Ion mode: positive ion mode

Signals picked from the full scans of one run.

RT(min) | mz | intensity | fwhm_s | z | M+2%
5.11 | 625.182 | 3.2e2 | 4 | 1 | -
5.11 | 447.189 | 7.5e1 | 3 | - | -
5.12 | 741.206 | 9.2e2 | 4 | 1 | 13
5.12 | 626.182 | 1.1e2 | 4 | - | -
5.12 | 595.166 | 1.6e2 | 4 | - | -
5.13 | 595.175 | 1.7e2 | 6 | - | -
5.14 | 787.214 | 1.4e2 | 3 | 1 | 20
5.15 | 801.224 | 2.2e2 | 3 | - | -
5.16 | 771.214 | 8.5e2 | 4 | 1 | 12
5.18 | 799.175 | 8.0e1 | 4 | - | -
5.19 | 434.124 | 1.2e2 | 4 | - | -
5.19 | 158.968 | 6.1e1 | 6 | - | -
5.20 | 433.115 | 4.5e2 | 3 | - | -
5.23 | 353.090 | 4.0e2 | 3 | - | -
5.24 | 859.191 | 6.7e2 | 3 | 1 | -
5.24 | 860.195 | 3.4e2 | 4 | - | -
5.29 | 493.115 | 4.7e3 | 2 | - | -
5.29 | 985.265 | 2.6e3 | 3 | 1 | 15
5.29 | 494.132 | 2.0e3 | 4 | - | -
5.29 | 495.147 | 4.6e2 | 4 | 1 | -
5.29 | 1038.176 | 1.0e2 | 3 | - | -
5.29 | 331.087 | 1.3e2 | 4 | - | -
5.29 | 588.081 | 6.6e1 | 5 | - | -
5.30 | 492.129 | 1.5e2 | 5 | - | -
5.30 | 829.181 | 1.2e2 | 6 | 1 | -
5.30 | 331.082 | 1.0e2 | 6 | - | -
5.30 | 757.203 | 9.0e1 | 3 | - | -
5.32 | 463.123 | 1.7e3 | 4 | - | -
5.32 | 955.253 | 3.5e2 | 3 | 1 | -
5.33 | 464.133 | 4.0e2 | 4 | 1 | -
5.33 | 214.184 | 1.3e2 | 4 | - | -
5.34 | 845.216 | 1.2e2 | 4 | - | -
5.42 | 141.963 | 9.7e1 | 88 | - | -
5.51 | 831.231 | 3.6e2 | 4 | 1 | 16
5.51 | 493.137 | 4.5e2 | 4 | 1 | -
5.52 | 515.154 | 2.0e2 | 2 | - | -
5.52 | 771.217 | 1.2e2 | 6 | 1 | -
5.52 | 754.257 | 1.1e2 | 3 | - | -
5.53 | 689.210 | 6.9e2 | 4 | 1 | 12
5.53 | 719.220 | 6.2e2 | 4 | 1 | 10
5.56 | 801.224 | 2.3e2 | 3 | - | -
5.63 | 659.199 | 1.5e2 | 4 | - | -
5.67 | 801.223 | 3.3e2 | 3 | 1 | 19
5.68 | 567.173 | 1.1e2 | 4 | 1 | -
5.69 | 741.201 | 1.1e2 | 3 | - | -
5.71 | 689.210 | 7.1e2 | 4 | - | -
5.71 | 691.220 | 8.5e1 | 4 | - | -
5.73 | 771.214 | 1.9e2 | 5 | 1 | -
5.76 | 412.045 | 6.1e1 | 4 | - | -
5.80 | 982.962 | 9.0e1 | 4 | - | -
5.82 | 557.168 | 2.0e2 | 4 | 1 | -
5.96 | 158.962 | 6.3e1 | 6 | - | -
6.03 | 699.195 | 1.6e2 | 4 | - | -
6.07 | 659.200 | 7.2e1 | 5 | 1 | -
6.11 | 158.966 | 6.5e1 | 44 | - | -
6.11 | 689.216 | 1.4e2 | 6 | 1 | -
6.12 | 689.208 | 1.7e2 | 5 | - | -
6.27 | 689.216 | 7.9e1 | 5 | 1 | -
6.28 | 141.963 | 8.8e1 | 9 | - | -
6.30 | 481.321 | 9.4e1 | 5 | - | -
6.33 | 669.186 | 6.1e1 | 3 | - | -
6.38 | 801.223 | 9.5e1 | 5 | 1 | -
6.38 | 761.228 | 8.8e2 | 5 | 1 | 13
6.38 | 557.167 | 4.4e2 | 4 | 1 | -
6.38 | 796.267 | 2.0e2 | 5 | 1 | -
6.38 | 873.179 | 7.0e1 | 5 | - | -
6.47 | 158.966 | 7.2e1 | 20 | - | -
6.48 | 141.962 | 1.0e2 | 24 | - | -
6.64 | 113.967 | 6.5e1 | 60 | - | -
6.78 | 158.967 | 7.7e1 | 16 | - | -
7.04 | 331.082 | 8.0e2 | 7 | - | -
7.04 | 332.090 | 1.7e2 | 7 | 1 | -
7.07 | 527.157 | 2.7e2 | 7 | 1 | -
7.10 | 301.074 | 8.9e1 | 4 | - | -
7.12 | 710.369 | 5.8e2 | 3 | 1 | 23
7.12 | 293.214 | 5.6e2 | 6 | 1 | -
7.12 | 351.218 | 4.0e2 | 5 | - | -
7.12 | 713.377 | 1.9e2 | 3 | - | -
7.12 | 383.157 | 1.1e2 | 8 | - | -
7.12 | 149.136 | 9.9e1 | 6 | - | -
7.12 | 385.159 | 8.9e1 | 5 | - | -
7.12 | 715.378 | 8.2e1 | 4 | - | -
7.12 | 679.435 | 6.8e1 | 3 | 1 | 65
7.13 | 275.200 | 7.9e2 | 3 | - | -
7.13 | 195.141 | 2.2e2 | 7 | - | -
7.13 | 276.211 | 2.1e2 | 5 | 1 | -
7.13 | 364.139 | 1.7e2 | 9 | 1 | 5
7.13 | 505.356 | 7.9e1 | 3 | - | -
7.14 | 266.067 | 8.6e1 | 5 | - | -
7.26 | 527.157 | 1.8e2 | 6 | 1 | -
7.31 | 158.965 | 7.2e1 | 36 | - | -
7.34 | 113.966 | 6.2e1 | 20 | - | -
7.35 | 141.962 | 1.1e2 | 54 | - | -
7.37 | 113.970 | 6.1e1 | 3 | - | -
7.47 | 165.129 | 7.1e1 | 9 | - | -
7.48 | 141.960 | 8.1e1 | 5 | - | -
7.53 | 719.398 | 9.2e1 | 4 | 1 | -
7.54 | 714.397 | 5.8e2 | 4 | - | -
7.54 | 295.229 | 5.3e2 | 5 | 1 | -
7.54 | 715.405 | 4.4e2 | 4 | 1 | 49
